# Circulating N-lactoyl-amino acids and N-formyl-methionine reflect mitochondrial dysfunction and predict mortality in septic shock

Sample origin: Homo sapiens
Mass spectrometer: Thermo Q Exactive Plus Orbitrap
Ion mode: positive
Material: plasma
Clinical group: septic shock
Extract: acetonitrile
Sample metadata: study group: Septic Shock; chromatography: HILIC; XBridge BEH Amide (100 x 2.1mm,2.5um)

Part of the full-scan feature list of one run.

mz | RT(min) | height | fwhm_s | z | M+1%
301.096 | 4.41 | 3.0e5 | 7 | 1 | 12
243.074 | 4.41 | 1.1e5 | 6 | - | -
274.165 | 4.41 | 9.8e4 | 5 | - | -
234.087 | 4.41 | 4.8e4 | 10 | - | -
176.066 | 4.43 | 1.0e6 | 6 | - | -
199.063 | 4.43 | 9.8e5 | 6 | 1 | 8
133.099 | 4.43 | 3.5e5 | 6 | - | -
288.101 | 4.43 | 2.6e5 | 5 | - | -
530.178 | 4.43 | 1.9e5 | 7 | - | -
291.191 | 4.43 | 1.9e5 | 5 | - | -
329.142 | 4.43 | 1.2e5 | 5 | - | -
234.024 | 4.43 | 1.2e5 | 7 | - | -
262.140 | 4.43 | 1.1e5 | 5 | - | -
116.107 | 4.43 | 9.0e4 | 20 | - | -
341.098 | 4.43 | 8.9e4 | 5 | - | -
237.087 | 4.43 | 8.0e4 | 6 | - | -
382.071 | 4.43 | 6.5e4 | 7 | - | -
162.112 | 4.43 | 6.3e4 | 18 | - | -
263.056 | 4.43 | 5.3e4 | 10 | - | -
123.085 | 4.43 | 5.2e4 | 16 | - | -
218.092 | 4.43 | 4.9e4 | 6 | - | -
292.174 | 4.43 | 3.8e4 | 7 | - | -
180.087 | 4.43 | 3.5e4 | 7 | - | -
135.117 | 4.43 | 3.2e4 | 7 | - | -
88.076 | 4.45 | 4.6e5 | 10 | - | -
370.085 | 4.45 | 4.5e5 | 6 | - | -
148.097 | 4.45 | 4.4e5 | 6 | - | -
392.067 | 4.45 | 4.3e5 | 7 | - | -
205.155 | 4.45 | 3.3e5 | 7 | - | -
237.019 | 4.45 | 1.6e5 | 6 | - | -
353.192 | 4.45 | 1.5e5 | 7 | - | -
309.155 | 4.45 | 1.4e5 | 5 | - | -
156.065 | 4.45 | 1.1e5 | 5 | - | -
297.106 | 4.45 | 1.0e5 | 6 | - | -
158.081 | 4.45 | 9.1e4 | 11 | - | -
174.050 | 4.45 | 8.9e4 | 5 | - | -
260.070 | 4.45 | 8.8e4 | 6 | - | -
127.050 | 4.45 | 6.7e4 | 7 | - | -
115.075 | 4.45 | 6.4e4 | 5 | - | -
141.066 | 4.45 | 5.9e4 | 17 | - | -
604.332 | 4.45 | 5.8e4 | 7 | - | -
117.066 | 4.45 | 5.2e4 | 17 | - | -
258.069 | 4.45 | 4.9e4 | 5 | - | -
192.040 | 4.45 | 4.5e4 | 6 | - | -
126.066 | 4.45 | 4.4e4 | 18 | - | -
82.065 | 4.45 | 4.2e4 | 5 | - | -
375.098 | 4.45 | 4.2e4 | 16 | - | -
196.058 | 4.45 | 4.1e4 | 5 | - | -
243.134 | 4.45 | 3.3e4 | 11 | - | -
128.953 | 4.47 | 3.6e5 | 11 | - | -
143.032 | 4.47 | 3.0e5 | 4 | - | -
138.055 | 4.47 | 2.4e5 | 10 | - | -
168.138 | 4.47 | 1.9e5 | 8 | - | -
165.014 | 4.47 | 1.7e5 | 8 | - | -
134.118 | 4.47 | 8.6e4 | 20 | - | -
157.072 | 4.47 | 8.2e4 | 5 | - | -
179.054 | 4.47 | 7.9e4 | 5 | - | -
97.040 | 4.47 | 7.3e4 | 70 | - | -
98.071 | 4.47 | 7.3e4 | 20 | - | -
324.080 | 4.47 | 6.1e4 | 6 | - | -
216.058 | 4.47 | 5.2e4 | 7 | - | -
478.197 | 4.47 | 5.0e4 | 10 | - | -
376.132 | 4.47 | 4.9e4 | 7 | - | -
408.041 | 4.47 | 4.1e4 | 5 | - | -
138.066 | 4.47 | 3.6e4 | 12 | - | -
204.087 | 4.49 | 7.0e5 | 11 | 1 | 10
199.058 | 4.49 | 2.3e5 | 4 | - | -
129.102 | 4.49 | 2.1e5 | 7 | - | -
206.040 | 4.49 | 2.0e5 | 5 | - | -
162.076 | 4.49 | 1.9e5 | 7 | - | -
126.055 | 4.49 | 1.1e5 | 11 | - | -
144.928 | 4.49 | 8.9e4 | 8 | - | -
96.044 | 4.49 | 5.8e4 | 25 | - | -
116.082 | 4.49 | 4.0e4 | 17 | - | -
165.076 | 4.51 | 9.2e5 | 6 | - | -
189.073 | 4.51 | 8.9e5 | 6 | - | -
182.102 | 4.51 | 7.7e5 | 6 | - | -
128.953 | 4.51 | 5.2e5 | 5 | - | -
121.040 | 4.51 | 5.1e5 | 6 | - | -
200.997 | 4.51 | 4.3e5 | 51 | - | -
186.076 | 4.51 | 3.3e5 | 10 | - | -
306.002 | 4.51 | 2.0e5 | 5 | - | -
119.070 | 4.51 | 1.8e5 | 5 | - | -
147.065 | 4.51 | 1.6e5 | 5 | - | -
93.045 | 4.51 | 1.4e5 | 5 | - | -
140.048 | 4.51 | 1.4e5 | 5 | - | -
210.134 | 4.51 | 1.3e5 | 5 | - | -
230.139 | 4.51 | 1.2e5 | 6 | - | -
465.169 | 4.51 | 9.6e4 | 6 | - | -
284.020 | 4.51 | 9.1e4 | 5 | - | -
198.087 | 4.51 | 9.0e4 | 7 | - | -
184.058 | 4.51 | 8.2e4 | 6 | - | -
120.102 | 4.51 | 8.1e4 | 6 | - | -
95.060 | 4.51 | 8.1e4 | 12 | - | -
202.994 | 4.51 | 7.4e4 | 25 | - | -
203.103 | 4.51 | 5.7e4 | 5 | - | -
302.038 | 4.51 | 5.3e4 | 5 | - | -
141.041 | 4.51 | 4.7e4 | 8 | - | -
321.078 | 4.51 | 4.3e4 | 5 | - | -
211.069 | 4.51 | 4.1e4 | 5 | - | -
